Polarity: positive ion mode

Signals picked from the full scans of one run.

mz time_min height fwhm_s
182.194 16.68 2.9e1 4
495.457 16.68 1.4e1 5
618.594 16.69 4.8e1 9
638.661 16.69 3.3e1 4
648.636 16.70 5.2e1 8
621.611 16.70 3.6e1 5
540.561 16.70 2.8e1 7
615.551 16.70 2.7e1 3
512.518 16.70 2.6e1 9
702.693 16.70 2.4e1 7
530.492 16.70 1.4e1 4
171.152 16.70 1.2e1 3
589.554 16.71 3.4e1 4
631.588 16.71 3.4e1 3
639.637 16.71 1.9e1 6
684.660 16.71 1.7e1 3
499.515 16.71 9.5e0 4
646.627 16.72 4.0e1 4
597.612 16.72 2.4e1 8
217.108 16.72 2.2e1 4
541.559 16.72 2.0e1 4
136.021 16.72 1.7e1 3
598.535 16.72 1.7e1 4
744.718 16.72 1.4e1 4
447.373 16.72 8.1e0 4
662.660 16.73 3.7e1 6
536.513 16.73 3.6e1 4
567.563 16.73 3.2e1 3
627.558 16.73 2.5e1 3
613.539 16.73 1.7e1 5
583.601 16.74 2.3e1 7
355.291 16.74 1.5e1 3
632.618 16.74 4.4e1 7
577.544 16.74 4.2e1 4
551.537 16.74 4.1e1 5
690.680 16.74 4.0e1 4
672.647 16.74 3.0e1 6
496.486 16.74 2.1e1 6
157.087 16.74 1.2e1 7
595.599 16.75 3.8e1 3
645.604 16.75 2.4e1 7
505.446 16.75 1.6e1 8
603.567 16.76 4.5e1 9
550.529 16.76 4.3e1 5
670.639 16.76 2.2e1 5
525.515 16.76 1.9e1 3
544.469 16.76 1.5e1 6
173.084 16.76 1.3e1 4
630.588 16.77 3.6e1 16
605.585 16.77 3.6e1 9
652.680 16.77 2.2e1 5
468.455 16.77 1.5e1 6
646.613 16.78 4.5e1 4
607.598 16.78 3.7e1 6
677.639 16.78 2.5e1 8
542.561 16.78 2.2e1 5
527.535 16.78 1.5e1 7
632.604 16.79 5.0e1 3
605.574 16.79 4.0e1 8
521.489 16.79 2.4e1 6
559.491 16.79 2.0e1 9
489.416 16.79 1.7e1 5
683.619 16.79 1.7e1 4
479.436 16.79 1.1e1 4
644.609 16.79 4.1e1 15
617.564 16.79 3.4e1 5
744.694 16.79 1.4e1 3
183.196 16.79 7.4e0 7
582.591 16.80 4.7e1 6
590.569 16.80 4.6e1 9
623.618 16.80 3.6e1 7
338.349 16.80 3.3e1 4
406.339 16.80 2.7e1 4
558.507 16.80 2.2e1 4
506.466 16.80 1.8e1 5
250.178 16.80 1.7e1 5
726.703 16.80 9.1e0 6
563.524 16.81 3.4e1 6
600.542 16.81 2.8e1 5
629.559 16.81 2.5e1 5
691.692 16.81 2.2e1 5
557.479 16.81 1.8e1 5
593.465 16.81 1.6e1 5
736.703 16.81 1.5e1 4
582.598 16.82 4.3e1 4
577.555 16.82 3.7e1 6
629.574 16.82 3.4e1 13
561.523 16.82 3.2e1 6
553.548 16.82 3.1e1 10
509.489 16.82 2.4e1 6
698.654 16.82 1.8e1 6
552.556 16.83 4.6e1 4
587.538 16.83 3.1e1 6
547.490 16.83 2.6e1 8
491.439 16.83 1.7e1 7
105.955 16.83 1.0e1 8
596.614 16.84 5.2e1 3
658.635 16.84 3.5e1 5
666.696 16.84 3.2e1 9
638.662 16.84 3.0e1 5
550.195 16.84 2.0e1 5
573.511 16.84 2.0e1 3
657.595 16.84 1.9e1 6
558.496 16.84 1.6e1 4
650.660 16.84 5.2e1 4
630.598 16.84 4.3e1 4
591.565 16.84 4.2e1 6
554.565 16.84 4.0e1 14
565.551 16.84 3.4e1 5
549.513 16.84 3.1e1 11
414.281 16.84 2.8e1 5
542.578 16.84 2.3e1 3
747.773 16.84 8.1e0 5
593.570 16.85 4.6e1 9
595.592 16.85 3.9e1 5
574.529 16.85 3.5e1 4
607.587 16.85 3.5e1 4
684.638 16.85 2.5e1 4
741.687 16.85 1.4e1 5
676.668 16.86 4.4e1 11
664.664 16.86 3.9e1 4
571.499 16.86 2.5e1 7
394.303 16.86 9.1e0 5
265.967 16.87 1.9e1 5
502.437 16.87 9.1e0 4
662.656 16.88 4.6e1 5
550.536 16.88 4.1e1 7
524.521 16.88 3.6e1 7
588.540 16.88 3.5e1 6
673.657 16.88 2.7e1 4
570.610 16.88 1.9e1 6
129.989 16.88 1.8e1 8
602.565 16.89 4.7e1 16
562.535 16.89 4.1e1 16
617.577 16.89 3.7e1 9
661.640 16.89 3.5e1 11
146.986 16.89 3.5e1 6
729.696 16.89 1.4e1 4
513.513 16.89 1.3e1 3
541.552 16.89 1.3e1 8
743.720 16.89 1.0e1 3
650.642 16.90 4.5e1 6
638.648 16.90 4.1e1 4
603.571 16.90 3.9e1 4
536.517 16.90 3.6e1 5
688.659 16.90 3.3e1 9
646.626 16.90 4.4e1 2
619.596 16.90 4.1e1 19
576.536 16.90 3.8e1 3
589.539 16.90 3.6e1 10
136.026 16.90 2.0e1 7
607.603 16.91 3.7e1 4
563.536 16.91 3.4e1 4
551.530 16.91 3.2e1 3
273.168 16.91 3.0e1 6
656.600 16.91 2.3e1 6
538.163 16.91 1.1e1 3
470.458 16.91 1.1e1 5
112.016 16.91 8.1e0 5
391.293 16.92 5.0e1 4
632.615 16.92 4.8e1 12
548.517 16.92 3.5e1 5
546.493 16.92 3.4e1 3
586.517 16.92 2.4e1 8
507.465 16.92 1.9e1 3
625.545 16.92 1.7e1 4
394.321 16.92 1.2e1 4
618.595 16.93 5.1e1 8
552.551 16.93 5.1e1 7
621.609 16.93 4.6e1 10
549.523 16.93 2.3e1 6
532.484 16.93 2.2e1 7
124.090 16.93 1.6e1 3
517.446 16.93 1.4e1 5
157.085 16.93 1.2e1 10
501.408 16.93 1.2e1 4
605.582 16.94 3.6e1 10
524.516 16.94 3.6e1 7
182.190 16.94 3.6e1 4
601.540 16.94 3.4e1 3
526.533 16.94 3.1e1 7
657.610 16.94 2.9e1 6
600.543 16.94 2.8e1 4
570.587 16.94 2.2e1 3
170.100 16.94 1.7e1 8
707.719 16.94 1.5e1 4
480.449 16.94 1.4e1 4
463.401 16.94 1.4e1 3
576.549 16.95 4.7e1 16
590.573 16.95 4.3e1 8
581.580 16.95 3.2e1 4
643.584 16.95 3.1e1 4
519.472 16.95 2.0e1 3
496.477 16.95 1.9e1 4
517.446 16.95 1.4e1 5
709.678 16.95 1.1e1 3
393.305 16.95 3.3e1 4
586.530 16.95 2.9e1 9
570.485 16.95 2.4e1 5
533.473 16.95 2.3e1 7
